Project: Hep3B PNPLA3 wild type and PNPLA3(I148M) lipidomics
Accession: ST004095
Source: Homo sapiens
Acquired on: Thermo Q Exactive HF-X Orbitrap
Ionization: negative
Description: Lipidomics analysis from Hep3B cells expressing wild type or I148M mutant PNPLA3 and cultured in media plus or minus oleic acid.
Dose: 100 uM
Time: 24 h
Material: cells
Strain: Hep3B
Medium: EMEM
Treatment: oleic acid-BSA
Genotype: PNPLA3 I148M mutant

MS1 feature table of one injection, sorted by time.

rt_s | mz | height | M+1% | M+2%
945 | 792.6131 | 2.7e5 | - | -
945 | 971.6561 | 1.7e5 | 80 | 40
945 | 858.5802 | 1.4e5 | - | -
945 | 1738.3381 | 1.4e5 | 122 | -
945 | 1806.3229 | 9.3e4 | 102 | -
945 | 221.1543 | 7.9e4 | - | -
945 | 1010.6305 | 7.6e4 | - | -
945 | 795.5897 | 7.1e4 | - | -
945 | 214.6698 | 6.2e4 | - | -
945 | 1874.3066 | 5.8e4 | - | -
946 | 761.6390 | 1.8e5 | - | -
946 | 1062.6406 | 1.7e5 | - | -
946 | 727.6485 | 1.4e5 | - | -
946 | 1123.6074 | 1.2e5 | - | -
946 | 214.4185 | 1.1e5 | - | -
946 | 1097.8589 | 1.1e5 | - | -
946 | 859.6314 | 1.0e5 | - | -
946 | 1075.8852 | 8.7e4 | - | -
946 | 214.4246 | 8.5e4 | - | -
946 | 727.5992 | 7.1e4 | - | -
946 | 582.5300 | 5.5e4 | - | -
946 | 841.6250 | 5.5e4 | - | -
947 | 987.6331 | 3.8e5 | - | -
947 | 747.6164 | 3.1e5 | - | -
947 | 769.5710 | 1.9e5 | - | -
947 | 858.7754 | 1.6e5 | - | -
947 | 812.5848 | 1.1e5 | - | -
947 | 917.6369 | 7.0e4 | - | -
947 | 842.6311 | 6.7e4 | - | -
947 | 556.5002 | 5.9e4 | - | -
947 | 983.6191 | 5.6e4 | - | -
947 | 789.5492 | 5.0e4 | - | -
948 | 649.5130 | 1.3e5 | - | -
948 | 800.6559 | 4.2e4 | - | -
949 | 941.6381 | 1.7e5 | - | -
949 | 848.6509 | 1.5e5 | - | -
949 | 983.8406 | 1.4e5 | - | -
949 | 743.5951 | 1.1e5 | - | -
949 | 1051.8267 | 7.5e4 | - | -
949 | 749.6008 | 7.0e4 | - | -
949 | 829.5923 | 6.5e4 | - | -
950 | 866.5890 | 4.1e5 | 51 | 23
950 | 840.5738 | 3.0e5 | 76 | -
950 | 857.5769 | 2.1e5 | - | -
950 | 995.6548 | 1.6e5 | - | -
950 | 934.5773 | 1.4e5 | 50 | -
950 | 850.4082 | 1.1e5 | - | -
950 | 908.5626 | 1.1e5 | - | -
950 | 870.6670 | 1.0e5 | - | -
950 | 1611.2774 | 1.0e5 | 84 | 65
950 | 1585.2613 | 7.0e4 | 97 | -
950 | 1120.7725 | 6.8e4 | - | -
950 | 748.6193 | 5.5e4 | - | -
950 | 525.4894 | 5.0e4 | - | -
950 | 647.4660 | 5.0e4 | - | -
950 | 703.5925 | 4.4e4 | - | -
950 | 670.5991 | 1.2e5 | 36 | -
950 | 455.4105 | 4.8e4 | - | -
951 | 681.5790 | 2.9e5 | 39 | -
951 | 1399.8663 | 1.8e5 | 77 | 54
951 | 1234.7639 | 1.6e5 | 91 | -
951 | 738.5860 | 1.2e5 | 64 | -
951 | 1353.8628 | 6.9e4 | 73 | -
951 | 750.6262 | 6.7e4 | - | -
951 | 676.5890 | 6.7e4 | - | -
951 | 850.3965 | 6.1e4 | - | -
951 | 814.5592 | 4.6e4 | - | -
951 | 474.2856 | 4.0e4 | - | -
951 | 807.5958 | 4.0e4 | - | -
952 | 654.5598 | 3.3e5 | 34 | 37
952 | 691.5681 | 2.0e5 | 57 | -
952 | 746.5709 | 1.8e5 | 45 | -
952 | 367.2643 | 1.0e5 | - | -
952 | 914.5915 | 5.2e4 | - | -
953 | 782.6520 | 2.2e5 | 60 | -
953 | 818.6287 | 2.0e5 | 47 | 27
953 | 1409.8873 | 1.4e5 | 93 | 51
953 | 1189.7664 | 1.2e5 | 67 | -
953 | 778.5621 | 1.2e5 | 59 | -
953 | 485.4195 | 6.7e4 | - | -
953 | 713.5372 | 4.6e4 | - | -
953 | 595.3249 | 4.6e4 | - | -
954 | 1198.8050 | 1.5e5 | 89 | 24
954 | 227.0921 | 5.2e4 | - | -
954 | 880.6882 | 5.2e4 | - | -
954 | 242.1758 | 5.1e4 | - | -
955 | 870.6217 | 3.2e5 | 62 | 18
955 | 1163.7499 | 6.5e4 | - | -
955 | 674.4848 | 4.9e4 | - | -
956 | 1222.8035 | 1.5e5 | 57 | -
956 | 211.0971 | 5.6e4 | - | -
956 | 530.3095 | 4.5e4 | - | -
958 | 916.6009 | 1.5e5 | 70 | -
958 | 774.6386 | 4.2e4 | - | -
959 | 868.6439 | 2.0e5 | 55 | -
959 | 858.6285 | 1.9e5 | - | -
959 | 928.6260 | 1.2e5 | 63 | -
959 | 539.5042 | 7.0e4 | - | -
959 | 831.6060 | 6.3e4 | - | -
959 | 1644.3352 | 6.0e4 | 111 | -
959 | 1164.7524 | 4.6e4 | - | -
959 | 771.5765 | 4.6e4 | - | -
959 | 831.2306 | 4.4e4 | - | -
959 | 780.5915 | 4.2e4 | - | -
959 | 1030.6087 | 4.2e4 | - | -
959 | 961.6190 | 1.3e5 | - | -
959 | 1075.8845 | 5.0e4 | - | -
959 | 829.5919 | 4.2e4 | - | -
960 | 874.6301 | 1.6e5 | 66 | 20
960 | 1035.6220 | 1.4e5 | 50 | -
960 | 863.6464 | 7.0e4 | - | -
960 | 803.5639 | 5.0e4 | - | -
960 | 1171.5968 | 4.4e4 | - | -
961 | 967.6349 | 2.7e5 | 65 | 19
961 | 954.6424 | 1.0e5 | 64 | -
961 | 559.4397 | 4.6e4 | - | -
961 | 783.6147 | 4.1e4 | - | -
962 | 883.6914 | 3.9e5 | 63 | -
962 | 640.5890 | 1.1e5 | 52 | -
962 | 1103.6100 | 7.0e4 | 61 | -
962 | 962.6205 | 6.5e4 | - | -
962 | 1097.5919 | 6.2e4 | - | -
962 | 359.0708 | 5.3e4 | - | -
962 | 777.5478 | 4.8e4 | - | -
962 | 664.6226 | 4.6e4 | - | -
962 | 983.6129 | 4.1e4 | 74 | -
963 | 710.6282 | 2.9e5 | 52 | 17
963 | 895.6631 | 1.1e5 | - | -
963 | 708.5771 | 1.1e5 | 47 | -
963 | 742.5745 | 7.3e4 | - | -
963 | 951.6761 | 5.5e4 | - | -
963 | 945.6391 | 5.3e4 | - | -
963 | 934.5774 | 4.7e4 | - | -
963 | 1023.6328 | 4.0e4 | - | -
964 | 778.6173 | 3.8e5 | 50 | 17
964 | 786.6025 | 8.2e4 | 48 | -
965 | 821.6310 | 7.3e4 | - | -
965 | 831.7317 | 6.9e4 | - | -
965 | 1029.6048 | 6.3e4 | - | -
965 | 716.6173 | 5.1e4 | - | -
966 | 834.6222 | 3.0e5 | 47 | 14
966 | 773.6440 | 1.0e5 | - | -
966 | 715.6134 | 6.3e4 | - | -
966 | 904.6538 | 4.1e4 | - | -
966 | 844.6073 | 3.9e5 | 51 | -
966 | 894.6596 | 1.7e5 | - | -
966 | 300.0964 | 1.2e5 | - | -
966 | 936.6708 | 9.6e4 | 60 | -
966 | 657.4744 | 8.5e4 | - | -
966 | 818.5905 | 7.7e4 | - | -
966 | 1055.7319 | 7.1e4 | 75 | -
966 | 744.5543 | 4.9e4 | - | -
966 | 1022.6279 | 4.3e4 | - | -
966 | 848.6526 | 4.2e4 | - | -
968 | 1451.8599 | 3.3e5 | 71 | 38
968 | 632.5986 | 2.2e5 | 50 | -
968 | 695.5950 | 2.1e5 | 38 | -
968 | 1097.8596 | 5.5e4 | - | -
968 | 686.5093 | 4.9e4 | - | -
968 | 810.5283 | 4.5e4 | - | -
968 | 1538.3496 | 4.1e4 | 104 | 89
968 | 668.5762 | 2.6e5 | 46 | 37
968 | 1004.7256 | 1.9e5 | 77 | -
968 | 792.5821 | 1.1e5 | 48 | -
968 | 1337.8656 | 1.0e5 | - | -
968 | 314.1121 | 4.4e4 | - | -
969 | 776.6024 | 3.7e5 | 36 | -
969 | 890.5885 | 2.5e5 | 54 | 19
969 | 826.6305 | 5.9e4 | - | -
969 | 744.5965 | 4.7e4 | - | -
969 | 1060.7517 | 4.2e4 | - | -
970 | 922.6601 | 2.9e5 | 57 | -
970 | 708.6149 | 2.6e5 | 46 | -
970 | 1264.7745 | 1.2e5 | 85 | 38
970 | 958.5759 | 9.4e4 | 76 | -
970 | 662.6090 | 9.4e4 | 59 | -
970 | 846.6151 | 7.9e4 | - | -
970 | 808.6680 | 7.5e4 | 62 | -
970 | 860.5918 | 7.5e4 | - | -
970 | 742.6324 | 4.8e4 | - | -
970 | 1026.5645 | 4.7e4 | - | -
971 | 1150.7832 | 1.0e5 | 48 | -
971 | 660.5942 | 6.0e4 | - | -
972 | 214.3811 | 6.4e4 | - | -
973 | 1338.8708 | 9.2e4 | 53 | -
974 | 764.6032 | 2.0e5 | 56 | -
974 | 752.6027 | 9.1e4 | 56 | -
974 | 684.6156 | 6.7e4 | - | -
974 | 694.5980 | 6.0e4 | - | -
974 | 1274.7958 | 5.9e4 | - | -
975 | 692.6200 | 2.8e5 | 42 | 12
975 | 760.6087 | 2.7e5 | 59 | -
975 | 696.6158 | 1.1e5 | 41 | -
975 | 778.6393 | 7.3e4 | - | -
975 | 912.6693 | 8.5e4 | - | -
976 | 747.6168 | 1.4e5 | 27 | -
977 | 629.4429 | 5.0e4 | - | -
978 | 868.6886 | 1.1e5 | 56 | -
978 | 830.6739 | 5.1e4 | - | -
978 | 792.6140 | 4.8e4 | - | -
